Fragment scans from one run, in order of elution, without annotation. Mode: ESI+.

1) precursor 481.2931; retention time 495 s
195.115 4
367.152 9
423.210 15
425.227 7
441.260 4
463.329 5
478.352 5
479.279 45
479.349 28
481.292 100

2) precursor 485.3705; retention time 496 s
482.297 5
482.413 3
483.322 6
483.379 8
485.369 100

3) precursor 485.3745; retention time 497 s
443.316 4
482.350 4
483.270 4
483.328 6
483.382 14
485.370 100

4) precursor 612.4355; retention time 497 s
267.170 5
289.146 2
317.186 9
319.240 2
337.117 2
365.142 2
431.122 2
609.366 8
609.424 16
609.865 2
609.918 8
610.423 7
612.435 100

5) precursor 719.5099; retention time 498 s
117.099 2
337.116 6
338.123 2
365.151 5
366.151 2
715.519 2
716.493 10
716.987 6
717.487 17
717.531 27
719.514 100

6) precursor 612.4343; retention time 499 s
117.094 1
267.163 1
269.149 1
283.270 1
315.101 1
317.183 4
318.181 1
337.115 1
561.260 1
609.366 2
609.430 6
609.924 5
610.434 3
610.931 1
612.433 100

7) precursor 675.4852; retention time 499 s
337.079 2
337.117 36
338.078 2
338.119 4
365.148 74
366.151 8
672.378 2
672.470 7
672.963 4
673.506 20
675.485 100

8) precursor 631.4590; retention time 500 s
117.095 2
226.959 1
305.162 2
333.177 4
335.228 2
474.307 2
589.345 2
628.396 2
628.464 5
629.324 2
629.425 13
629.479 24
629.921 2
631.459 100

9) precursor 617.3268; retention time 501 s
167.074 7
177.036 6
179.073 10
259.042 15
269.143 23
275.039 11
315.106 29
316.116 6
317.184 18
318.189 6
331.103 9
333.117 6
337.116 6
389.185 10
393.982 7
456.000 7
476.011 6
478.002 11
540.023 28
543.252 8
558.034 9
561.264 15
562.266 6
613.441 11
613.935 33
614.452 25
615.456 30
617.325 100

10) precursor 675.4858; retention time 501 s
243.103 1
337.116 28
338.119 3
365.148 50
366.152 9
671.972 2
672.479 6
672.960 6
673.365 1
673.504 13
673.968 1
675.485 100

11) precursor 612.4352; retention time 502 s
117.094 1
175.137 1
179.073 1
259.039 1
267.166 1
269.146 1
283.269 1
315.108 1
317.182 3
337.116 1
389.185 1
543.264 1
609.351 2
609.424 3
609.869 1
609.929 2
610.375 1
610.420 2
612.434 100

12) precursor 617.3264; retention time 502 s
167.076 7
179.074 6
195.069 5
259.045 12
269.145 26
275.039 7
315.108 31
317.181 29
318.189 5
331.110 11
351.155 6
389.180 21
393.982 5
413.986 5
415.982 5
476.008 8
478.005 9
540.022 28
543.252 9
558.036 11
561.264 12
613.439 9
613.936 46
614.375 5
614.443 41
614.937 6
615.448 36
617.326 100

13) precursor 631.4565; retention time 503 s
109.106 1
288.934 1
305.166 2
333.172 1
335.227 1
389.266 2
505.315 1
563.397 1
589.360 1
627.945 1
628.434 9
628.931 6
629.308 1
629.474 16
629.948 1
631.458 100

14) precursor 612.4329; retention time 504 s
267.165 1
269.143 1
315.109 1
317.179 2
331.216 1
333.117 1
337.114 1
389.177 1
541.305 1
591.346 1
609.369 2
609.428 3
609.870 1
609.926 1
610.364 1
610.426 2
612.434 100

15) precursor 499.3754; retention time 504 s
158.967 2
322.872 1
455.369 2
483.358 2
484.362 1
496.371 3
497.299 4
497.350 5
497.393 15
499.376 100

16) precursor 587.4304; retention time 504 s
251.063 1
261.150 1
331.180 1
411.372 1
443.352 1
505.313 1
523.346 1
535.316 2
541.303 4
542.305 1
584.351 1
584.403 9
584.902 3
585.453 18
585.899 1
587.431 100

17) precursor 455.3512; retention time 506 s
231.182 2
435.335 4
437.356 6
438.350 2
452.335 6
453.354 9
455.349 100

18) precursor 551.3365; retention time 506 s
207.120 2
217.118 2
309.289 2
337.115 4
384.220 2
449.268 10
450.266 2
451.280 8
452.279 2
477.263 8
478.267 3
495.269 6
496.272 2
507.359 2
548.377 3
548.415 3
549.334 8
549.393 8
551.337 100

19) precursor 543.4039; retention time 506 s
233.089 1
233.125 1
249.155 2
261.128 1
287.158 2
337.117 5
503.311 1
540.381 3
540.876 2
541.317 1
541.371 6
541.426 16
543.404 100

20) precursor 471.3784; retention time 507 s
157.094 2
158.096 2
307.121 3
337.121 2
454.358 2
469.375 13
471.379 100

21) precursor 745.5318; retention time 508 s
310.288 1
337.116 2
365.155 1
429.296 1
609.288 1
742.012 1
742.521 2
743.506 3
745.530 100

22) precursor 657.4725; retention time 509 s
261.119 1
309.290 1
310.301 1
311.294 1
338.123 1
339.117 1
653.961 1
654.353 1
654.464 1
654.979 1
655.457 4
655.936 1
657.475 100

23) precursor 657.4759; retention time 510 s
309.289 1
337.120 1
365.149 1
531.414 1
590.375 1
653.960 1
654.448 2
655.469 4
655.941 1
657.474 100

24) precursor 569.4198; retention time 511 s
158.968 2
226.955 4
566.414 2
567.377 6
567.881 2
569.419 100

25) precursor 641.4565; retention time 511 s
147.124 1
157.109 1
305.172 3
325.209 12
326.214 2
337.116 11
529.387 1
637.932 1
638.379 1
638.443 3
638.863 1
638.928 2
639.474 4
641.455 100

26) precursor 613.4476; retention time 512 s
233.090 1
284.277 1
317.183 7
318.188 1
337.120 1
545.358 2
610.428 3
610.931 1
611.335 1
611.423 15
611.924 8
613.448 100

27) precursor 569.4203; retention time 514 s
158.971 2
226.959 4
322.883 2
337.115 2
460.829 2
566.315 2
566.414 3
567.396 3
567.439 5
569.420 100

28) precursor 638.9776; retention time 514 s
283.271 47
284.277 14
305.165 15
309.291 22
310.294 13
325.208 91
326.213 21
337.115 100
338.127 18
365.143 16
389.262 15
447.305 13
505.354 16
563.398 15
603.409 12
621.431 13
635.453 35
635.524 38
636.443 32
636.610 22
636.912 14
637.423 62

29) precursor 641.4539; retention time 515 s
157.108 1
175.137 1
305.161 1
325.207 3
337.116 2
389.260 1
638.433 1
638.936 1
639.449 1
641.455 100

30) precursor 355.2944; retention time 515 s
354.422 14
355.293 100
355.426 4

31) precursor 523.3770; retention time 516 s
209.084 5
211.102 7
267.128 4
313.287 4
322.878 2
520.290 2
520.365 1
521.274 5
521.360 70
523.375 100

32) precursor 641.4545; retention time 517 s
157.107 1
157.129 1
305.166 1
325.208 2
326.212 1
337.117 2
571.415 1
638.447 1
638.931 1
639.432 1
639.462 1
641.455 100

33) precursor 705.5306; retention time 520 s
226.960 2
337.116 4
365.146 54
366.146 8
542.467 3
670.474 2
670.987 2
702.473 4
702.534 5
703.371 2
703.515 13
703.974 2
705.533 100

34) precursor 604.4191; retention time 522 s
261.121 6
333.213 6
365.146 16
428.245 4
575.419 3
601.441 21
601.875 5
602.347 4
602.441 10
604.418 100

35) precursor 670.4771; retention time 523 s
158.969 1
325.212 2
337.115 2
365.148 3
401.245 2
667.411 3
667.482 7
667.525 6
667.911 1
668.486 6
668.961 1
670.476 100

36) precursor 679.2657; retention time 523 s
337.115 45
338.119 11
339.120 3
365.147 100
366.151 23
367.156 3
675.467 2
675.971 6
676.471 7
676.968 3
677.462 12

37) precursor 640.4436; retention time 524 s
283.273 8
305.164 13
317.184 6
325.210 28
326.209 5
337.114 22
365.143 4
604.921 4
637.372 4
637.423 15
637.455 16
637.931 6
638.436 12
638.469 12
638.519 7
640.448 100

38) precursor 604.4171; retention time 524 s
90.980 6
261.121 8
337.114 9
365.145 24
366.153 5
428.243 7
601.382 11
601.460 19
601.919 7
602.442 10
604.415 100

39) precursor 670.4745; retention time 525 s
117.095 1
325.210 1
337.118 1
355.294 1
365.144 1
389.261 1
447.305 1
563.398 1
667.399 1
667.464 1
667.538 2
667.985 1
668.454 1
668.538 1
668.957 1
670.476 100

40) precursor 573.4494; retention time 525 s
257.035 1
261.118 6
337.115 12
338.116 2
365.148 6
570.462 1
571.397 5
571.430 7
571.874 1
573.449 100

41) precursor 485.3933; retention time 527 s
300.890 2
483.361 2
485.395 100

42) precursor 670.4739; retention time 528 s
117.094 1
389.260 1
447.302 1
505.354 1
621.442 1
667.403 1
667.479 1
667.526 1
668.463 1
670.475 100

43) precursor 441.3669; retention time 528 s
104.103 3
371.170 3
441.367 100

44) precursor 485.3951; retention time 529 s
483.324 1
483.368 3
485.394 100

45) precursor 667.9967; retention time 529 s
117.095 87
175.140 33
186.127 30
233.182 28
313.207 31
325.205 30
331.217 22
337.119 40
365.106 25
365.144 79
389.258 44
407.218 46
505.345 46
621.440 25
664.477 57
664.941 21
665.411 62
665.478 100
666.485 53

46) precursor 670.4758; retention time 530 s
175.138 1
389.262 1
407.216 1
447.305 1
505.350 1
667.439 1
667.516 1
670.475 100

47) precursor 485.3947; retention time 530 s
158.965 2
300.891 1
445.325 2
483.371 3
485.395 100

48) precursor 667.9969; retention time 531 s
117.095 77
157.107 21
233.084 25
233.183 19
331.212 23
337.117 24
351.233 25
365.142 38
387.250 21
389.262 32
407.219 28
447.300 24
459.337 69
460.337 34
506.347 20
603.431 19
664.482 58
664.956 21
665.110 21
665.464 77
665.512 100
665.930 25
666.484 66
667.993 19

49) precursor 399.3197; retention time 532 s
105.037 3
337.116 3
397.340 30
399.320 100

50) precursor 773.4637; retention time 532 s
337.115 31
338.117 5
459.336 100
460.340 35
461.339 5
771.532 2

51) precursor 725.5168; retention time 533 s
438.300 4
438.804 4
447.298 5
467.324 6
496.345 5
563.382 4
583.402 3
706.178 4
721.501 4
722.979 4
723.414 6
723.513 16
725.517 100

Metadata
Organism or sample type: Homo sapiens
Mass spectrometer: impact
Study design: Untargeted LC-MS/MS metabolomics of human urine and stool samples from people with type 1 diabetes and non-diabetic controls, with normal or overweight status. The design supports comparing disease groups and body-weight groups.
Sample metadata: method: C18 RP-UHPLC, positive mode, Bruker Maxis Impact; material: Urine
Dataset: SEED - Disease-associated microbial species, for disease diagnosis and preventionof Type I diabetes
